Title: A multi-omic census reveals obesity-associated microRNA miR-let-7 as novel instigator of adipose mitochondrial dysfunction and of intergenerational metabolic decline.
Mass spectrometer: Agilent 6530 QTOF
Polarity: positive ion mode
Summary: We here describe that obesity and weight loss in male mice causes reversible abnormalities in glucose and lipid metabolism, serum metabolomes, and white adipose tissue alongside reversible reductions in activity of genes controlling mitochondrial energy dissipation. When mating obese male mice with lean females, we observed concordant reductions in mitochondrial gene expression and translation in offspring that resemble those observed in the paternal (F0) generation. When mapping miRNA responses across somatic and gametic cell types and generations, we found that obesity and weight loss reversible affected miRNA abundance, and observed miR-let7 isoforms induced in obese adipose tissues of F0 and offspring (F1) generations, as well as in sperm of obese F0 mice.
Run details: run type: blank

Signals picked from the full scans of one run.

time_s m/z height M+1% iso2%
436 357.261 3.3e3 - -
436 335.277 1.3e3 - -
436 329.202 9.9e2 - -
436 159.022 9.4e2 - -
436 298.346 9.3e2 - -
436 426.310 1.4e3 - -
436 122.093 3.2e3 - -
436 430.916 1.1e3 - -
436 173.079 1.1e3 - -
436 118.086 1.1e3 - -
436 272.255 9.2e2 - -
436 486.196 8.3e2 - -
436 108.082 7.6e2 - -
437 147.078 2.1e3 - -
437 140.996 1.5e3 - -
437 195.122 1.3e3 - -
437 309.129 1.3e3 - -
437 90.935 1.1e3 - -
437 98.963 7.6e2 - -
437 227.126 3.4e3 - -
437 274.276 1.1e3 - -
437 131.162 9.9e2 - -
437 171.069 9.2e2 - -
437 108.079 8.3e2 - -
437 194.149 7.8e2 - -
437 301.149 9.5e2 - -
437 205.141 9.1e2 - -
437 704.570 7.5e2 - -
438 150.027 1.8e3 - -
438 360.342 1.1e3 - -
438 434.196 9.5e2 - -
438 284.330 9.0e2 - -
438 332.333 8.0e2 - -
438 100.156 3.1e3 - -
438 410.347 1.9e3 33 -
438 149.121 8.7e2 - -
438 454.369 8.1e2 - -
438 391.280 1.5e3 - -
438 418.303 8.2e2 - -
438 362.929 7.7e2 - -
